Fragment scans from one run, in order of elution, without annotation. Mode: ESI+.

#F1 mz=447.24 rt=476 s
81.070 ... 0.71 | 95.085 ... 0.83 | 107.085 ... 0.89 | 109.064 ... 0.70 | 123.080 ... 0.70 | 161.096 ... 0.84 | 177.090 ... 0.66 | 187.111 ... 0.63 | 411.216 ... 0.74 | 429.227 ... 1.00

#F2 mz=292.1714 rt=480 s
100.075 ... 0.10 | 156.138 ... 1.00 | 219.173 ... 0.02 | 292.170 ... 0.10

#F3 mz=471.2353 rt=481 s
93.070 ... 0.76 | 107.085 ... 1.00 | 119.085 ... 0.80 | 121.101 ... 0.91 | 133.101 ... 0.97 | 175.111 ... 0.82 | 201.127 ... 0.71 | 217.121 ... 0.82 | 247.133 ... 0.76 | 453.265 ... 0.83

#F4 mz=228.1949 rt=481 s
81.070 ... 0.38 | 83.085 ... 0.38 | 95.085 ... 1.00 | 97.101 ... 0.27 | 109.101 ... 0.64 | 119.085 ... 0.18 | 133.101 ... 0.23 | 175.147 ... 0.70 | 193.158 ... 0.28 | 228.195 ... 0.14

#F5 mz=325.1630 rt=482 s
127.075 ... 0.21 | 137.059 ... 0.93 | 167.070 ... 0.38 | 177.090 ... 0.25 | 187.111 ... 0.20 | 205.122 ... 0.54 | 233.116 ... 1.00 | 251.127 ... 0.48 | 257.116 ... 0.30 | 275.126 ... 0.31

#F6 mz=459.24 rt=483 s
107.085 ... 0.61 | 109.064 ... 0.65 | 119.085 ... 0.60 | 121.101 ... 0.59 | 123.080 ... 0.63 | 133.101 ... 0.69 | 135.080 ... 0.69 | 159.117 ... 0.69 | 161.096 ... 0.63 | 441.221 ... 1.00

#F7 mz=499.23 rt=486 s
105.069 ... 0.66 | 107.085 ... 0.90 | 121.101 ... 0.71 | 133.101 ... 0.87 | 149.095 ... 0.67 | 157.101 ... 0.63 | 159.116 ... 0.61 | 175.111 ... 0.61 | 187.111 ... 0.70 | 481.211 ... 1.00

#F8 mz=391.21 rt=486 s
149.023 ... 0.72 | 295.167 ... 0.60 | 299.163 ... 0.53 | 313.141 ... 0.37 | 313.178 ... 0.41 | 323.163 ... 0.50 | 341.174 ... 0.57 | 359.184 ... 0.49 | 373.199 ... 0.47 | 391.210 ... 1.00

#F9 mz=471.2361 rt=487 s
107.085 ... 0.44 | 109.064 ... 0.35 | 121.101 ... 0.40 | 135.080 ... 0.34 | 161.096 ... 0.46 | 173.095 ... 0.41 | 175.111 ... 0.35 | 203.106 ... 0.35 | 453.222 ... 0.58 | 471.241 ... 1.00

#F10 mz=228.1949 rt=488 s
81.070 ... 0.44 | 83.085 ... 0.38 | 95.085 ... 1.00 | 97.101 ... 0.29 | 109.101 ... 0.68 | 119.085 ... 0.20 | 133.101 ... 0.24 | 175.147 ... 0.77 | 193.158 ... 0.32 | 228.195 ... 0.14

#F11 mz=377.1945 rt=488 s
157.049 ... 0.21 | 215.106 ... 0.19 | 243.100 ... 0.07 | 281.152 ... 0.11 | 299.162 ... 0.13 | 303.157 ... 0.09 | 309.147 ... 0.16 | 327.157 ... 0.23 | 345.168 ... 1.00 | 377.194 ... 0.19

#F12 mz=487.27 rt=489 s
107.085 ... 0.95 | 109.065 ... 0.64 | 119.085 ... 0.78 | 121.101 ... 0.77 | 133.101 ... 0.73 | 135.080 ... 0.90 | 159.116 ... 0.71 | 175.111 ... 0.68 | 217.122 ... 0.63 | 469.269 ... 1.00

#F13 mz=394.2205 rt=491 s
105.069 ... 0.09 | 121.064 ... 0.12 | 133.064 ... 1.00 | 135.080 ... 0.18 | 145.064 ... 0.95 | 147.080 ... 0.46 | 163.075 ... 0.28 | 195.101 ... 0.19 | 359.184 ... 0.09 | 377.195 ... 0.09

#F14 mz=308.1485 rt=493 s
116.052 ... 0.46 | 137.041 ... 0.02 | 172.115 ... 0.34 | 204.086 ... 0.02 | 217.085 ... 0.03 | 224.117 ... 0.01 | 231.100 ... 0.01 | 241.085 ... 0.01 | 259.095 ... 0.04 | 308.149 ... 1.00

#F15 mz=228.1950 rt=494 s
81.070 ... 0.41 | 83.085 ... 0.37 | 95.085 ... 1.00 | 97.101 ... 0.28 | 109.101 ... 0.67 | 119.085 ... 0.20 | 133.101 ... 0.24 | 175.147 ... 0.78 | 193.158 ... 0.32 | 228.195 ... 0.16

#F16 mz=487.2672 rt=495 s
95.085 ... 0.60 | 107.085 ... 0.65 | 121.101 ... 0.66 | 133.100 ... 0.63 | 145.101 ... 0.57 | 159.116 ... 0.62 | 161.096 ... 0.61 | 187.111 ... 0.67 | 469.266 ... 1.00 | 487.271 ... 0.87

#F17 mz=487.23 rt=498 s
95.085 ... 0.35 | 107.085 ... 0.36 | 121.101 ... 0.40 | 133.101 ... 0.36 | 159.116 ... 0.33 | 161.096 ... 0.36 | 409.197 ... 0.39 | 455.201 ... 0.51 | 469.265 ... 0.36 | 487.228 ... 1.00

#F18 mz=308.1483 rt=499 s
116.052 ... 0.39 | 137.041 ... 0.02 | 172.115 ... 0.31 | 194.116 ... 0.01 | 204.086 ... 0.02 | 262.179 ... 0.01 | 273.111 ... 0.02 | 290.174 ... 0.01 | 291.121 ... 0.01 | 308.149 ... 1.00

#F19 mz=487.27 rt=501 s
95.085 ... 0.60 | 105.070 ... 0.59 | 107.085 ... 0.77 | 119.085 ... 0.64 | 123.080 ... 0.73 | 145.101 ... 0.57 | 161.096 ... 0.67 | 173.096 ... 0.58 | 469.207 ... 0.87 | 487.272 ... 1.00

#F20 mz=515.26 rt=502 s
107.085 ... 0.91 | 109.064 ... 0.79 | 133.101 ... 0.87 | 135.080 ... 0.84 | 171.116 ... 0.75 | 173.095 ... 0.81 | 175.111 ... 1.00 | 187.111 ... 0.74 | 189.090 ... 0.74 | 497.246 ... 0.83

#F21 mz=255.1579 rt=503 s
109.101 ... 0.15 | 137.096 ... 0.06 | 139.075 ... 0.13 | 141.000 ... 0.09 | 149.132 ... 0.12 | 151.148 ... 0.11 | 158.026 ... 0.08 | 167.142 ... 0.09 | 195.137 ... 1.00 | 255.158 ... 0.10

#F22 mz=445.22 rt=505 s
95.085 ... 0.19 | 107.085 ... 0.19 | 119.085 ... 0.16 | 121.101 ... 0.16 | 133.101 ... 0.18 | 135.080 ... 0.17 | 161.096 ... 0.18 | 367.189 ... 0.18 | 427.204 ... 0.22 | 445.221 ... 1.00

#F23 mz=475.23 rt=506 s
95.085 ... 0.17 | 107.085 ... 0.17 | 119.085 ... 0.17 | 121.101 ... 0.16 | 135.080 ... 0.18 | 159.116 ... 0.15 | 173.096 ... 0.76 | 203.106 ... 0.16 | 215.142 ... 1.00 | 457.217 ... 0.18

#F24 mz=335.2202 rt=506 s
87.080 ... 0.18 | 95.085 ... 0.20 | 133.101 ... 0.16 | 161.096 ... 0.18 | 175.111 ... 0.20 | 249.148 ... 0.34 | 271.204 ... 0.31 | 299.199 ... 0.38 | 303.157 ... 0.18 | 317.209 ... 1.00

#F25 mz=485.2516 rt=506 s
95.085 ... 0.73 | 119.085 ... 0.83 | 121.101 ... 1.00 | 123.080 ... 0.57 | 137.096 ... 0.53 | 145.101 ... 0.51 | 161.096 ... 0.59 | 173.096 ... 0.59 | 217.122 ... 0.54 | 467.237 ... 0.72

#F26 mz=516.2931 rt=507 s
109.101 ... 0.05 | 161.095 ... 0.05 | 187.111 ... 0.05 | 189.090 ... 0.05 | 189.127 ... 0.05 | 215.106 ... 0.06 | 217.121 ... 0.19 | 463.249 ... 0.17 | 481.259 ... 1.00 | 499.272 ... 0.32

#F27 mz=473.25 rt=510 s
95.085 ... 0.65 | 107.085 ... 0.59 | 109.064 ... 0.59 | 119.085 ... 0.86 | 133.100 ... 0.68 | 135.080 ... 0.71 | 149.095 ... 0.74 | 159.116 ... 0.64 | 217.121 ... 0.62 | 455.239 ... 1.00

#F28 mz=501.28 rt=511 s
107.085 ... 1.00 | 109.101 ... 0.83 | 119.085 ... 0.85 | 121.101 ... 0.87 | 123.080 ... 0.78 | 133.100 ... 0.84 | 135.080 ... 0.89 | 145.100 ... 0.82 | 147.116 ... 0.85 | 483.275 ... 0.81

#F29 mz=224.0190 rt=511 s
113.963 ... 0.03 | 141.958 ... 0.04 | 148.021 ... 0.11 | 159.969 ... 0.03 | 162.037 ... 0.12 | 166.985 ... 0.12 | 167.993 ... 0.21 | 181.001 ... 0.05 | 182.009 ... 0.16 | 224.019 ... 1.00

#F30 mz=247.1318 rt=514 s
169.101 ... 0.51 | 171.080 ... 0.13 | 173.095 ... 0.12 | 173.132 ... 0.13 | 183.116 ... 0.27 | 187.111 ... 0.22 | 201.126 ... 0.09 | 211.111 ... 0.97 | 229.121 ... 0.30 | 247.132 ... 1.00

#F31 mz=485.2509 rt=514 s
95.085 ... 0.47 | 105.069 ... 0.41 | 107.085 ... 0.52 | 121.101 ... 0.38 | 135.080 ... 0.51 | 147.116 ... 0.38 | 149.095 ... 0.37 | 161.095 ... 0.44 | 173.095 ... 0.41 | 467.241 ... 1.00

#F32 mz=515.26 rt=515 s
107.085 ... 0.78 | 119.085 ... 0.94 | 121.101 ... 0.86 | 133.101 ... 0.96 | 135.080 ... 0.79 | 159.116 ... 0.81 | 161.096 ... 0.86 | 187.111 ... 0.87 | 199.111 ... 0.87 | 497.245 ... 1.00

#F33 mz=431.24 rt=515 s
95.085 ... 0.66 | 107.085 ... 0.67 | 109.064 ... 1.00 | 119.085 ... 0.67 | 123.080 ... 0.85 | 137.059 ... 0.69 | 151.075 ... 0.67 | 161.096 ... 0.83 | 367.226 ... 0.85 | 413.237 ... 0.77

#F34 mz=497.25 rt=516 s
95.085 ... 0.84 | 107.085 ... 1.00 | 119.085 ... 0.81 | 121.101 ... 0.74 | 135.080 ... 0.74 | 149.096 ... 0.82 | 161.095 ... 0.80 | 175.111 ... 0.74 | 217.122 ... 0.86 | 479.241 ... 0.90

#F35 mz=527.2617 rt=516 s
107.085 ... 0.04 | 145.101 ... 0.04 | 187.111 ... 0.04 | 395.223 ... 0.05 | 465.225 ... 0.05 | 483.235 ... 0.44 | 491.243 ... 0.04 | 499.268 ... 0.10 | 509.252 ... 0.31 | 527.264 ... 1.00

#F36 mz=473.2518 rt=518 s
95.085 ... 0.71 | 107.085 ... 0.81 | 119.085 ... 0.97 | 121.101 ... 0.72 | 133.101 ... 0.85 | 135.080 ... 0.74 | 149.096 ... 0.66 | 159.117 ... 0.77 | 161.095 ... 0.79 | 455.240 ... 1.00

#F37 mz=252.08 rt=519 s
178.093 ... 0.03 | 188.106 ... 0.03 | 208.052 ... 0.14 | 216.101 ... 0.02 | 217.109 ... 0.02 | 236.046 ... 0.24 | 237.054 ... 0.82 | 252.078 ... 1.00

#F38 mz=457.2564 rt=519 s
95.085 ... 0.44 | 107.085 ... 0.58 | 119.085 ... 0.42 | 135.080 ... 0.51 | 173.096 ... 0.34 | 187.111 ... 0.36 | 203.106 ... 0.36 | 217.122 ... 0.37 | 439.250 ... 0.40 | 457.261 ... 1.00

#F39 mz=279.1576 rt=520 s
121.064 ... 0.11 | 163.075 ... 0.10 | 163.111 ... 0.13 | 201.127 ... 0.11 | 205.121 ... 0.19 | 219.102 ... 0.09 | 219.137 ... 0.20 | 237.147 ... 0.19 | 247.132 ... 0.22 | 279.158 ... 1.00

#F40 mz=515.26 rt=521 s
95.085 ... 0.37 | 107.085 ... 0.36 | 119.085 ... 0.31 | 121.101 ... 0.28 | 123.080 ... 0.25 | 135.080 ... 0.28 | 145.101 ... 0.30 | 157.101 ... 0.32 | 187.111 ... 0.26 | 515.265 ... 1.00

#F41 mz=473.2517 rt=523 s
95.085 ... 1.00 | 107.085 ... 0.57 | 119.085 ... 0.61 | 121.101 ... 0.72 | 133.101 ... 0.56 | 149.096 ... 0.72 | 161.095 ... 0.65 | 189.127 ... 0.55 | 201.090 ... 0.52 | 455.239 ... 0.66

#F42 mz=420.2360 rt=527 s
269.189 ... 0.38 | 279.173 ... 0.14 | 297.183 ... 1.00 | 307.167 ... 0.12 | 325.178 ... 0.17 | 339.194 ... 0.14 | 343.189 ... 0.29 | 357.205 ... 0.53 | 403.211 ... 0.16 | 420.240 ... 0.20

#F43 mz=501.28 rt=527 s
95.085 ... 0.75 | 107.085 ... 0.91 | 109.101 ... 0.73 | 133.101 ... 0.87 | 159.116 ... 0.78 | 161.096 ... 1.00 | 189.127 ... 0.82 | 203.106 ... 0.75 | 217.121 ... 0.75 | 483.281 ... 0.82

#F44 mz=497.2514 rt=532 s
119.085 ... 0.11 | 135.080 ... 0.12 | 145.100 ... 0.09 | 149.095 ... 0.09 | 157.101 ... 0.09 | 173.095 ... 0.09 | 187.111 ... 0.13 | 453.225 ... 0.26 | 479.240 ... 0.27 | 497.255 ... 1.00

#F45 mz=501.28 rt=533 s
95.085 ... 0.79 | 107.085 ... 0.97 | 109.101 ... 0.80 | 119.085 ... 0.89 | 121.101 ... 0.91 | 133.101 ... 0.78 | 175.111 ... 0.77 | 187.111 ... 0.81 | 217.122 ... 0.80 | 483.281 ... 1.00

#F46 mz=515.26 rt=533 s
107.085 ... 0.36 | 109.101 ... 0.35 | 121.101 ... 0.32 | 135.080 ... 0.31 | 159.116 ... 0.40 | 175.111 ... 0.39 | 187.111 ... 0.33 | 217.122 ... 0.30 | 497.245 ... 0.34 | 515.260 ... 1.00

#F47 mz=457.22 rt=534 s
95.085 ... 1.00 | 107.085 ... 0.96 | 109.101 ... 0.92 | 119.085 ... 0.74 | 135.080 ... 0.91 | 147.116 ... 0.76 | 159.116 ... 0.76 | 189.090 ... 0.77 | 439.206 ... 0.98 | 439.250 ... 0.82

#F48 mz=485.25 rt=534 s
95.085 ... 0.84 | 107.085 ... 0.90 | 119.085 ... 0.71 | 121.101 ... 0.77 | 145.101 ... 0.89 | 149.096 ... 0.85 | 159.116 ... 0.88 | 161.095 ... 1.00 | 173.132 ... 0.77 | 467.232 ... 0.97

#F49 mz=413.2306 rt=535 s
107.085 ... 0.22 | 135.080 ... 0.19 | 145.101 ... 0.19 | 187.111 ... 0.28 | 203.106 ... 0.20 | 225.126 ... 0.28 | 349.216 ... 0.22 | 377.210 ... 0.38 | 395.222 ... 0.69 | 413.231 ... 1.00

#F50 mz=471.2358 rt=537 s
107.085 ... 0.18 | 119.085 ... 0.19 | 121.101 ... 0.19 | 133.101 ... 0.22 | 145.101 ... 0.16 | 157.100 ... 0.17 | 217.121 ... 0.19 | 453.214 ... 0.21 | 453.267 ... 0.17 | 471.230 ... 1.00

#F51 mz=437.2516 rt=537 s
97.065 ... 0.34 | 97.101 ... 1.00 | 177.090 ... 0.44 | 231.101 ... 0.79 | 273.111 ... 0.32 | 343.181 ... 0.38 | 351.194 ... 0.40 | 369.205 ... 0.87 | 387.216 ... 0.56 | 401.231 ... 0.41

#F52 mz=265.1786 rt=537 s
93.070 ... 0.23 | 95.085 ... 0.61 | 121.064 ... 0.27 | 123.080 ... 0.20 | 135.080 ... 1.00 | 181.085 ... 0.48 | 187.111 ... 0.39 | 205.122 ... 0.32 | 247.132 ... 0.43 | 265.179 ... 0.63

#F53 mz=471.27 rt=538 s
95.085 ... 0.96 | 109.101 ... 0.83 | 119.085 ... 0.92 | 121.101 ... 0.84 | 149.096 ... 0.96 | 161.096 ... 1.00 | 173.096 ... 0.84 | 175.111 ... 0.94 | 187.111 ... 0.84 | 453.265 ... 0.90

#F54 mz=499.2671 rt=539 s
95.085 ... 0.74 | 107.085 ... 0.90 | 121.101 ... 1.00 | 133.101 ... 0.95 | 135.080 ... 0.77 | 159.116 ... 0.76 | 161.096 ... 0.74 | 175.111 ... 0.83 | 455.278 ... 0.83 | 481.256 ... 1.00

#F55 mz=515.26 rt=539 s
95.085 ... 0.32 | 107.085 ... 0.31 | 119.085 ... 0.26 | 133.100 ... 0.32 | 161.096 ... 0.23 | 173.095 ... 0.27 | 175.111 ... 0.24 | 203.106 ... 0.31 | 217.122 ... 0.30 | 515.262 ... 1.00

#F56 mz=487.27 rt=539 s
95.085 ... 0.78 | 107.085 ... 0.81 | 109.064 ... 0.73 | 121.101 ... 0.87 | 123.080 ... 0.70 | 133.101 ... 0.80 | 145.101 ... 0.83 | 159.116 ... 0.80 | 187.111 ... 0.67 | 469.255 ... 1.00

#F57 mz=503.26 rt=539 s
81.070 ... 0.73 | 95.085 ... 0.83 | 107.085 ... 0.95 | 119.085 ... 0.79 | 121.101 ... 0.89 | 133.101 ... 1.00 | 147.116 ... 0.77 | 159.116 ... 0.81 | 171.116 ... 0.75 | 485.242 ... 0.99

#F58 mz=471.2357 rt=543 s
95.085 ... 0.30 | 105.069 ... 0.30 | 121.101 ... 0.33 | 133.101 ... 0.31 | 159.116 ... 0.34 | 173.095 ... 0.33 | 175.111 ... 0.35 | 389.035 ... 0.31 | 453.271 ... 0.41 | 471.229 ... 1.00

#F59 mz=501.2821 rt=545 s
93.070 ... 0.31 | 95.085 ... 0.33 | 105.069 ... 0.30 | 119.085 ... 0.34 | 121.101 ... 0.33 | 145.101 ... 0.30 | 159.116 ... 0.31 | 175.111 ... 0.32 | 187.111 ... 0.35 | 501.283 ... 1.00

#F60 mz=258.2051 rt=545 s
81.070 ... 0.10 | 83.085 ... 0.07 | 95.085 ... 0.08 | 107.085 ... 0.08 | 163.147 ... 0.23 | 173.132 ... 0.09 | 180.174 ... 0.25 | 181.158 ... 0.11 | 208.169 ... 0.07 | 226.179 ... 1.00

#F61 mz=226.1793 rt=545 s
81.070 ... 0.22 | 83.085 ... 0.20 | 95.085 ... 0.20 | 97.101 ... 0.14 | 107.085 ... 0.16 | 121.101 ... 0.15 | 163.148 ... 0.32 | 180.174 ... 0.76 | 181.158 ... 0.12 | 226.179 ... 1.00

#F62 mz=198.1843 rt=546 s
81.070 ... 0.17 | 83.085 ... 0.32 | 91.054 ... 1.00 | 97.101 ... 0.26 | 100.075 ... 0.14 | 111.080 ... 0.14 | 121.101 ... 0.15 | 163.148 ... 0.55 | 181.158 ... 0.30 | 198.185 ... 0.95

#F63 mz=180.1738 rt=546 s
81.982 ... 0.06 | 94.873 ... 0.06 | 97.991 ... 1.00 | 113.963 ... 0.06 | 116.001 ... 1.00 | 134.012 ... 0.22 | 135.957 ... 0.06 | 180.174 ... 0.75

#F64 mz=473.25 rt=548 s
95.085 ... 0.41 | 107.085 ... 0.61 | 119.085 ... 0.46 | 121.101 ... 0.43 | 133.101 ... 0.47 | 135.080 ... 0.46 | 145.101 ... 0.48 | 149.095 ... 0.43 | 185.096 ... 0.46 | 473.256 ... 1.00

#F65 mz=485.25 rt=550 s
95.085 ... 0.42 | 107.085 ... 0.46 | 119.085 ... 0.43 | 121.101 ... 0.43 | 133.100 ... 0.46 | 171.116 ... 0.40 | 175.111 ... 0.38 | 199.111 ... 0.39 | 467.234 ... 0.40 | 485.252 ... 1.00

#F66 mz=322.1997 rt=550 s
175.075 ... 0.13 | 185.095 ... 0.06 | 194.117 ... 0.39 | 234.112 ... 0.05 | 245.117 ... 0.08 | 262.179 ... 0.47 | 273.111 ... 0.12 | 287.162 ... 0.05 | 290.173 ... 1.00 | 322.200 ... 0.42

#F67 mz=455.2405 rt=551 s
95.085 ... 0.24 | 107.085 ... 0.31 | 119.085 ... 0.26 | 121.101 ... 0.24 | 123.080 ... 0.26 | 135.080 ... 0.30 | 161.095 ... 0.32 | 187.111 ... 0.23 | 217.121 ... 0.25 | 455.243 ... 1.00

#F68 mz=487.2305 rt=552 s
95.085 ... 1.00 | 107.085 ... 0.85 | 109.101 ... 0.76 | 119.085 ... 0.87 | 121.101 ... 0.86 | 133.100 ... 0.90 | 163.111 ... 0.78 | 229.122 ... 0.72 | 427.205 ... 0.91 | 469.253 ... 0.94

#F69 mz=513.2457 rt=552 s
95.085 ... 0.74 | 107.085 ... 1.00 | 109.101 ... 0.59 | 119.085 ... 0.77 | 121.101 ... 0.74 | 133.101 ... 0.64 | 135.080 ... 0.78 | 145.101 ... 0.71 | 161.096 ... 0.60 | 173.096 ... 0.60

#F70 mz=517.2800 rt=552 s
93.070 ... 0.75 | 95.085 ... 0.76 | 107.085 ... 0.90 | 109.101 ... 0.74 | 119.085 ... 0.97 | 121.101 ... 0.88 | 135.080 ... 0.73 | 175.111 ... 1.00 | 187.111 ... 0.76 | 439.243 ... 0.95

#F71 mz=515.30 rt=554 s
95.085 ... 0.87 | 107.085 ... 1.00 | 109.101 ... 0.79 | 119.085 ... 0.91 | 149.096 ... 0.79 | 157.100 ... 0.83 | 161.096 ... 0.92 | 173.096 ... 1.00 | 175.111 ... 0.79 | 483.234 ... 0.92

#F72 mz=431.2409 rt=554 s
107.085 ... 0.37 | 121.101 ... 0.37 | 123.080 ... 0.37 | 133.100 ... 0.44 | 159.116 ... 0.46 | 175.111 ... 0.44 | 187.111 ... 0.47 | 201.090 ... 1.00 | 225.127 ... 0.38 | 413.232 ... 0.83

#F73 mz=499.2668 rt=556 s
107.085 ... 0.19 | 119.085 ... 0.26 | 149.096 ... 0.22 | 173.096 ... 0.19 | 173.132 ... 0.20 | 175.111 ... 0.21 | 215.106 ... 0.19 | 217.122 ... 0.21 | 481.253 ... 0.21 | 499.268 ... 1.00

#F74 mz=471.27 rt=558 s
95.085 ... 0.43 | 107.085 ... 0.38 | 119.085 ... 0.44 | 133.100 ... 0.43 | 149.095 ... 0.37 | 159.116 ... 0.37 | 203.106 ... 0.42 | 411.213 ... 0.46 | 453.271 ... 0.41 | 471.275 ... 1.00

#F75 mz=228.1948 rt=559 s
81.070 ... 0.43 | 83.085 ... 0.34 | 95.085 ... 1.00 | 97.101 ... 0.27 | 109.101 ... 0.66 | 119.085 ... 0.20 | 133.100 ... 0.23 | 147.116 ... 0.13 | 175.147 ... 0.70 | 193.157 ... 0.28

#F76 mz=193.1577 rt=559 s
81.070 ... 0.26 | 93.069 ... 0.21 | 95.085 ... 0.42 | 107.085 ... 0.17 | 109.101 ... 0.23 | 119.085 ... 0.29 | 133.101 ... 0.34 | 149.132 ... 0.17 | 175.147 ... 0.89 | 193.158 ... 1.00

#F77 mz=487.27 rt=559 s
81.070 ... 0.40 | 107.085 ... 0.54 | 109.101 ... 0.39 | 119.085 ... 0.48 | 121.101 ... 0.48 | 133.100 ... 0.46 | 135.080 ... 0.49 | 149.095 ... 0.49 | 469.245 ... 0.50 | 487.274 ... 1.00

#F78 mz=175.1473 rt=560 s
81.070 ... 0.13 | 91.054 ... 0.12 | 93.069 ... 0.13 | 95.085 ... 0.11 | 105.069 ... 0.17 | 107.085 ... 0.06 | 119.085 ... 0.27 | 133.100 ... 0.34 | 147.116 ... 0.19 | 175.147 ... 1.00

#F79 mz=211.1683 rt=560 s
81.070 ... 0.48 | 83.085 ... 0.38 | 93.069 ... 0.25 | 95.085 ... 1.00 | 97.101 ... 0.32 | 109.101 ... 0.64 | 119.085 ... 0.40 | 133.101 ... 0.44 | 175.147 ... 0.91 | 193.158 ... 0.38

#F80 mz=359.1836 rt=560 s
225.090 ... 0.13 | 267.137 ... 0.82 | 281.152 ... 0.24 | 291.136 ... 0.26 | 299.163 ... 0.25 | 303.148 ... 0.21 | 309.147 ... 0.27 | 327.158 ... 1.00 | 341.172 ... 0.09 | 359.180 ... 0.17

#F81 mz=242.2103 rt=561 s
81.070 ... 0.11 | 83.085 ... 0.09 | 93.069 ... 0.09 | 95.085 ... 0.18 | 109.101 ... 0.15 | 133.100 ... 0.08 | 175.147 ... 0.12 | 210.184 ... 0.26 | 225.184 ... 0.12 | 242.210 ... 1.00

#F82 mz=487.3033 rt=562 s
107.085 ... 0.59 | 119.085 ... 0.68 | 121.101 ... 0.59 | 135.080 ... 0.93 | 145.100 ... 0.67 | 149.095 ... 0.64 | 159.117 ... 0.65 | 161.095 ... 0.66 | 455.287 ... 0.69 | 469.303 ... 1.00

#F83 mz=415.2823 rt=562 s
107.085 ... 0.33 | 121.101 ... 0.23 | 147.080 ... 0.19 | 161.095 ... 0.23 | 171.080 ... 0.20 | 173.095 ... 0.56 | 187.111 ... 0.30 | 227.142 ... 1.00 | 229.158 ... 0.37 | 365.247 ... 0.21

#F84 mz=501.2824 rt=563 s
107.085 ... 1.00 | 109.101 ... 0.80 | 119.085 ... 0.81 | 121.101 ... 0.75 | 133.100 ... 0.89 | 145.100 ... 0.78 | 147.116 ... 0.74 | 161.095 ... 0.97 | 295.131 ... 0.77 | 483.279 ... 1.00

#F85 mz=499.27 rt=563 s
93.069 ... 0.29 | 95.085 ... 0.33 | 107.085 ... 0.32 | 109.101 ... 0.27 | 119.085 ... 0.28 | 121.101 ... 0.27 | 123.080 ... 0.26 | 159.116 ... 0.37 | 481.255 ... 0.29 | 499.274 ... 1.00

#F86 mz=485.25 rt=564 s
95.085 ... 0.30 | 109.101 ... 0.22 | 119.085 ... 0.33 | 121.064 ... 0.22 | 133.101 ... 0.28 | 135.080 ... 0.23 | 145.101 ... 0.24 | 159.116 ... 0.26 | 187.111 ... 0.23 | 485.248 ... 1.00

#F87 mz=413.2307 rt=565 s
175.075 ... 0.39 | 175.111 ... 0.50 | 185.095 ... 0.84 | 201.090 ... 0.68 | 225.127 ... 0.56 | 239.106 ... 0.52 | 327.158 ... 0.71 | 349.214 ... 0.32 | 377.209 ... 0.33 | 395.221 ... 1.00

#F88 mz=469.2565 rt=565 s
95.085 ... 0.13 | 107.085 ... 0.15 | 109.101 ... 0.13 | 119.085 ... 0.15 | 121.101 ... 0.17 | 133.101 ... 0.12 | 159.116 ... 0.15 | 161.095 ... 0.13 | 451.242 ... 0.24 | 469.262 ... 1.00

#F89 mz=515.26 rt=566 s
107.085 ... 0.27 | 109.101 ... 0.29 | 119.085 ... 0.28 | 121.101 ... 0.27 | 159.080 ... 0.26 | 175.111 ... 0.29 | 187.112 ... 0.29 | 217.120 ... 0.28 | 497.239 ... 0.30 | 515.260 ... 1.00

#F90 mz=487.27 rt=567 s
95.085 ... 0.35 | 107.085 ... 0.37 | 109.101 ... 0.34 | 119.085 ... 0.43 | 121.101 ... 0.42 | 133.101 ... 0.45 | 145.101 ... 0.37 | 455.242 ... 0.31 | 469.253 ... 0.34 | 487.275 ... 1.00

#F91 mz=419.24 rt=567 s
95.085 ... 0.62 | 109.101 ... 0.47 | 175.111 ... 0.43 | 213.090 ... 0.55 | 301.142 ... 0.71 | 323.199 ... 0.50 | 351.195 ... 0.51 | 369.205 ... 0.52 | 383.219 ... 0.47 | 401.231 ... 1.00

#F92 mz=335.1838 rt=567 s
145.101 ... 0.18 | 159.117 ... 0.12 | 197.132 ... 0.13 | 239.143 ... 0.18 | 243.137 ... 0.13 | 257.153 ... 0.50 | 275.164 ... 0.23 | 285.147 ... 0.22 | 303.157 ... 1.00 | 335.181 ... 0.31

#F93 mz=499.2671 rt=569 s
95.085 ... 0.22 | 107.085 ... 0.22 | 119.085 ... 0.22 | 133.101 ... 0.27 | 135.080 ... 0.22 | 145.101 ... 0.20 | 149.096 ... 0.21 | 173.095 ... 0.21 | 187.111 ... 0.20 | 499.272 ... 1.00

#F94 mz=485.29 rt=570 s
107.085 ... 1.00 | 119.085 ... 0.85 | 121.101 ... 0.86 | 133.101 ... 0.75 | 135.080 ... 0.96 | 145.100 ... 0.76 | 159.117 ... 0.89 | 161.095 ... 0.73 | 217.122 ... 0.77 | 467.231 ... 0.82

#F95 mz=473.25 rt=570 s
95.085 ... 0.39 | 107.085 ... 0.38 | 119.085 ... 0.36 | 121.101 ... 0.32 | 133.100 ... 0.39 | 135.080 ... 0.33 | 149.096 ... 0.32 | 161.096 ... 0.36 | 455.233 ... 0.44 | 473.253 ... 1.00

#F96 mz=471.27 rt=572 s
95.085 ... 0.38 | 107.085 ... 0.38 | 119.085 ... 0.57 | 121.100 ... 0.43 | 133.101 ... 0.42 | 145.101 ... 0.39 | 159.116 ... 0.38 | 161.096 ... 0.41 | 175.111 ... 0.39 | 471.276 ... 1.00

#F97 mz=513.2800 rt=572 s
95.085 ... 1.00 | 107.085 ... 0.81 | 109.064 ... 0.69 | 119.085 ... 0.75 | 121.101 ... 0.89 | 133.101 ... 0.68 | 145.101 ... 0.68 | 159.116 ... 0.76 | 161.095 ... 0.87 | 325.215 ... 0.85

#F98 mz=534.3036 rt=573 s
95.085 ... 0.55 | 107.085 ... 0.47 | 133.101 ... 0.42 | 145.101 ... 0.43 | 149.096 ... 0.42 | 159.116 ... 0.48 | 161.096 ... 0.44 | 201.127 ... 0.42 | 219.137 ... 0.53 | 499.268 ... 1.00

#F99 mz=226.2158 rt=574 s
84.959 ... 0.24 | 91.054 ... 0.09 | 114.956 ... 0.11 | 115.963 ... 0.08 | 116.971 ... 0.07 | 132.966 ... 0.06 | 143.996 ... 0.11 | 161.969 ... 0.18 | 162.007 ... 0.36 | 226.216 ... 1.00

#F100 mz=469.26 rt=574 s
95.085 ... 0.31 | 107.085 ... 0.30 | 119.085 ... 0.26 | 121.101 ... 0.31 | 173.095 ... 0.23 | 173.132 ... 0.24 | 185.095 ... 0.23 | 203.106 ... 0.23 | 451.246 ... 0.31 | 469.263 ... 1.00

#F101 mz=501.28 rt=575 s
105.070 ... 0.72 | 107.085 ... 0.91 | 109.101 ... 0.91 | 119.085 ... 0.85 | 121.101 ... 0.92 | 133.100 ... 1.00 | 145.101 ... 0.74 | 157.101 ... 0.84 | 159.116 ... 0.90 | 483.275 ... 0.97

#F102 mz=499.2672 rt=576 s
93.070 ... 0.15 | 95.085 ... 0.19 | 107.085 ... 0.24 | 119.085 ... 0.22 | 121.101 ... 0.17 | 133.101 ... 0.16 | 159.117 ... 0.16 | 161.096 ... 0.16 | 481.246 ... 0.26 | 499.268 ... 1.00

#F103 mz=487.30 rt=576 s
95.085 ... 1.00 | 107.085 ... 0.79 | 121.101 ... 0.76 | 133.100 ... 0.86 | 135.079 ... 0.68 | 145.101 ... 0.90 | 157.101 ... 0.68 | 159.116 ... 0.81 | 175.111 ... 0.76 | 469.248 ... 0.70

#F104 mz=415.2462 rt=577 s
107.085 ... 0.26 | 119.085 ... 0.21 | 121.101 ... 0.20 | 149.096 ... 0.28 | 187.111 ... 0.33 | 225.127 ... 0.25 | 351.232 ... 0.29 | 361.216 ... 0.21 | 379.226 ... 0.71 | 397.237 ... 1.00

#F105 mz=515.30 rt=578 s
95.085 ... 0.96 | 107.085 ... 1.00 | 119.085 ... 0.92 | 121.101 ... 0.78 | 133.101 ... 0.84 | 145.101 ... 0.82 | 147.116 ... 0.79 | 149.096 ... 0.80 | 161.096 ... 0.79 | 201.127 ... 0.89

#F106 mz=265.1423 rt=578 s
115.075 ... 0.04 | 121.028 ... 0.09 | 143.070 ... 0.05 | 149.059 ... 0.79 | 177.090 ... 0.02 | 205.122 ... 0.86 | 233.116 ... 1.00 | 233.154 ... 0.02 | 265.141 ... 0.02

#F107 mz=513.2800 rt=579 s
95.085 ... 0.28 | 109.101 ... 0.26 | 117.054 ... 0.43 | 121.101 ... 0.22 | 149.096 ... 0.23 | 161.095 ... 0.27 | 187.111 ... 0.27 | 201.127 ... 0.24 | 215.106 ... 0.45 | 513.284 ... 1.00

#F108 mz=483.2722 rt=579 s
95.085 ... 0.73 | 105.069 ... 0.77 | 107.085 ... 0.82 | 109.101 ... 1.00 | 119.085 ... 0.72 | 121.101 ... 0.93 | 123.080 ... 0.65 | 123.116 ... 0.75 | 161.096 ... 0.66 | 189.127 ... 0.65

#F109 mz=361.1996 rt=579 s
115.075 ... 0.07 | 143.070 ... 0.05 | 217.122 ... 0.05 | 269.153 ... 0.06 | 283.168 ... 0.05 | 287.163 ... 1.00 | 311.163 ... 0.06 | 329.173 ... 0.58 | 343.189 ... 0.03 | 361.199 ... 0.32

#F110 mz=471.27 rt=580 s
95.085 ... 0.77 | 107.085 ... 0.69 | 119.085 ... 0.60 | 121.101 ... 0.54 | 133.100 ... 0.77 | 173.095 ... 0.53 | 185.096 ... 0.79 | 213.127 ... 0.53 | 217.121 ... 0.55 | 453.266 ... 1.00

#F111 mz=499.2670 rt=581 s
95.085 ... 0.30 | 107.085 ... 0.22 | 109.101 ... 0.24 | 119.085 ... 0.22 | 121.101 ... 0.26 | 135.080 ... 0.23 | 159.116 ... 0.25 | 173.096 ... 0.20 | 481.246 ... 0.26 | 499.269 ... 1.00

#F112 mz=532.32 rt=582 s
107.085 ... 0.55 | 109.101 ... 0.42 | 119.085 ... 0.43 | 121.101 ... 0.48 | 133.101 ... 0.51 | 161.096 ... 0.51 | 171.117 ... 0.42 | 487.266 ... 0.44 | 497.296 ... 1.00 | 515.257 ... 0.49

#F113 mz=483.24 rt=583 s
95.085 ... 0.81 | 107.085 ... 1.00 | 109.101 ... 0.74 | 119.085 ... 0.75 | 133.101 ... 0.74 | 149.096 ... 0.75 | 159.116 ... 0.71 | 309.183 ... 0.74 | 439.245 ... 0.87 | 451.166 ... 0.77

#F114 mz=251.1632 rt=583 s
81.070 ... 0.23 | 95.085 ... 0.22 | 107.085 ... 0.08 | 109.101 ... 0.13 | 139.038 ... 0.14 | 173.132 ... 0.10 | 191.142 ... 0.08 | 195.101 ... 0.76 | 219.137 ... 0.16 | 251.163 ... 1.00

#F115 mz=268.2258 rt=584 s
81.070 ... 0.94 | 93.070 ... 0.20 | 95.085 ... 1.00 | 109.101 ... 0.82 | 121.101 ... 0.29 | 123.116 ... 0.42 | 133.101 ... 0.26 | 135.116 ... 0.30 | 251.199 ... 0.55 | 268.225 ... 0.27

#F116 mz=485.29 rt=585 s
95.085 ... 0.96 | 107.085 ... 1.00 | 109.101 ... 0.83 | 119.085 ... 0.89 | 121.101 ... 0.83 | 133.101 ... 0.91 | 145.101 ... 0.84 | 187.111 ... 0.81 | 209.116 ... 0.82 | 485.293 ... 0.92

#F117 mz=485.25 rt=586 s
95.085 ... 0.79 | 109.101 ... 0.83 | 119.085 ... 0.82 | 121.101 ... 0.78 | 133.101 ... 1.00 | 135.080 ... 0.78 | 145.101 ... 0.74 | 175.111 ... 0.79 | 217.122 ... 0.75 | 467.285 ... 0.82

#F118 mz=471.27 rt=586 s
95.085 ... 0.90 | 107.085 ... 1.00 | 119.085 ... 0.76 | 121.100 ... 0.72 | 133.101 ... 0.82 | 145.100 ... 0.62 | 159.117 ... 0.61 | 161.096 ... 0.63 | 163.111 ... 0.62 | 453.264 ... 0.96

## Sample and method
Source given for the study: environmental samples
Instrument: Q Exactive
Preparation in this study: Soil water solid phase extraction (PPL), eluted with methanol; reverse phase C18 LC-MS/MS, Q Exactive, positive electrospray.
Setting: Amazon rain-forest soil
Extract: solid phase extraction (PPL), methanol
Method: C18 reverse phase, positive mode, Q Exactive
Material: soil dissolved organic matter
Title: Soil DOM
MassIVE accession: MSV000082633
